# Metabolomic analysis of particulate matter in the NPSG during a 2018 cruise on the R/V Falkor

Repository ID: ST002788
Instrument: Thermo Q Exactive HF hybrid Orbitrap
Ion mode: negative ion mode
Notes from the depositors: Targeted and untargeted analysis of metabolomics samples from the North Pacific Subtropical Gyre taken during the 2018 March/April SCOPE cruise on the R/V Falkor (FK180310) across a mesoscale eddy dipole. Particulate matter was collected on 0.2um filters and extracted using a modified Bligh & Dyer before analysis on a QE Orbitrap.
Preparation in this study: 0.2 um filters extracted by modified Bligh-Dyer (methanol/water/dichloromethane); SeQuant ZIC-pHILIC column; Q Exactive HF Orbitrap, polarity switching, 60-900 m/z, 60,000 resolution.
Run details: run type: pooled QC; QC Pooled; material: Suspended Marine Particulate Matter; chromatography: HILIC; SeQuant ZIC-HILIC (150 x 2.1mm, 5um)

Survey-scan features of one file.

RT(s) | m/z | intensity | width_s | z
552 | 115.003 | 4.6e4 | 17 | -
552 | 236.114 | 4.5e4 | 5 | -
552 | 203.056 | 3.0e4 | 18 | -
552 | 501.654 | 2.8e4 | 13 | -
553 | 785.003 | 1.6e5 | 12 | 1
553 | 839.005 | 1.4e5 | 18 | 3
553 | 621.999 | 9.7e4 | 15 | -
553 | 490.490 | 9.2e4 | 13 | -
553 | 543.493 | 7.3e4 | 14 | -
553 | 834.013 | 7.2e4 | 11 | -
553 | 675.003 | 6.6e4 | 5 | -
553 | 765.338 | 6.5e4 | 12 | -
553 | 678.997 | 6.3e4 | 12 | -
553 | 437.486 | 6.2e4 | 12 | -
553 | 768.003 | 6.0e4 | 10 | -
553 | 464.320 | 4.6e4 | 9 | -
553 | 492.488 | 4.5e4 | 16 | -
553 | 730.669 | 4.5e4 | 15 | -
553 | 731.335 | 4.4e4 | 11 | -
553 | 541.496 | 4.3e4 | 16 | -
553 | 514.994 | 4.1e4 | 19 | 3
553 | 128.515 | 3.8e4 | 23 | -
553 | 643.660 | 3.7e4 | 15 | -
553 | 656.670 | 3.6e4 | 8 | -
553 | 764.674 | 3.1e4 | 15 | -
553 | 835.510 | 2.9e4 | 10 | -
553 | 872.678 | 2.9e4 | 12 | -
554 | 329.483 | 2.4e5 | 18 | -
554 | 695.334 | 2.0e5 | 11 | 1
554 | 694.002 | 1.8e5 | 12 | 1
554 | 355.985 | 1.8e5 | 17 | -
554 | 108.919 | 1.8e5 | 21 | -
554 | 106.922 | 1.8e5 | 21 | -
554 | 303.980 | 1.6e5 | 20 | -
554 | 162.838 | 1.4e5 | 5 | -
554 | 696.665 | 1.2e5 | 11 | -
554 | 199.970 | 1.1e5 | 24 | -
554 | 160.841 | 1.1e5 | 4 | -
554 | 489.491 | 1.1e5 | 11 | -
554 | 596.496 | 1.1e5 | 18 | -
554 | 659.999 | 1.0e5 | 11 | -
554 | 517.990 | 9.9e4 | 18 | -
554 | 840.670 | 9.5e4 | 10 | -
554 | 801.340 | 9.2e4 | 8 | -
554 | 625.994 | 8.8e4 | 16 | 1
554 | 597.495 | 7.4e4 | 17 | -
554 | 500.323 | 7.1e4 | 18 | -
554 | 783.673 | 7.0e4 | 11 | 3
554 | 435.489 | 6.9e4 | 11 | -
554 | 842.001 | 6.9e4 | 12 | -
554 | 658.001 | 6.8e4 | 9 | -
554 | 786.337 | 6.8e4 | 8 | -
554 | 513.995 | 6.2e4 | 10 | -
554 | 353.988 | 5.7e4 | 8 | -
554 | 642.995 | 5.4e4 | 15 | -
554 | 434.491 | 4.8e4 | 12 | -
554 | 767.336 | 4.8e4 | 9 | -
554 | 427.654 | 4.4e4 | 18 | -
554 | 516.658 | 4.2e4 | 15 | -
554 | 838.506 | 4.0e4 | 12 | -
554 | 621.001 | 3.9e4 | 8 | -
554 | 607.660 | 3.7e4 | 12 | -
554 | 747.671 | 3.6e4 | 11 | -
554 | 732.666 | 3.0e4 | 10 | -
554 | 608.325 | 2.8e4 | 6 | -
554 | 763.340 | 2.4e4 | 7 | -
554 | 502.320 | 2.4e4 | 9 | -
555 | 197.973 | 4.5e5 | 21 | -
555 | 462.990 | 2.2e5 | 17 | 1
555 | 836.676 | 2.0e5 | 9 | 3
555 | 694.668 | 2.0e5 | 12 | -
555 | 840.003 | 1.8e5 | 14 | -
555 | 693.336 | 1.6e5 | 7 | 1
555 | 327.486 | 1.4e5 | 21 | -
555 | 498.991 | 1.4e5 | 8 | -
555 | 659.332 | 1.2e5 | 10 | -
555 | 382.486 | 1.0e5 | 8 | -
555 | 499.656 | 1.0e5 | 14 | -
555 | 497.660 | 9.2e4 | 11 | -
555 | 834.679 | 8.8e4 | 8 | 3
555 | 803.337 | 8.5e4 | 8 | -
555 | 436.488 | 8.1e4 | 15 | -
555 | 640.998 | 8.1e4 | 13 | -
555 | 383.485 | 7.9e4 | 12 | -
555 | 819.673 | 7.4e4 | 7 | -
555 | 660.664 | 7.3e4 | 13 | -
555 | 641.665 | 7.1e4 | 13 | -
555 | 552.660 | 6.9e4 | 9 | -
555 | 500.988 | 6.8e4 | 11 | -
555 | 496.994 | 6.6e4 | 12 | -
555 | 553.991 | 6.4e4 | 7 | -
555 | 802.672 | 6.3e4 | 14 | -
555 | 445.987 | 6.2e4 | 6 | -
555 | 800.674 | 6.1e4 | 10 | -
555 | 286.912 | 6.0e4 | 6 | -
555 | 466.984 | 5.7e4 | 11 | -
555 | 487.494 | 5.6e4 | 14 | -
555 | 587.330 | 5.5e4 | 12 | -
555 | 517.324 | 5.5e4 | 11 | -
555 | 428.320 | 5.3e4 | 14 | -
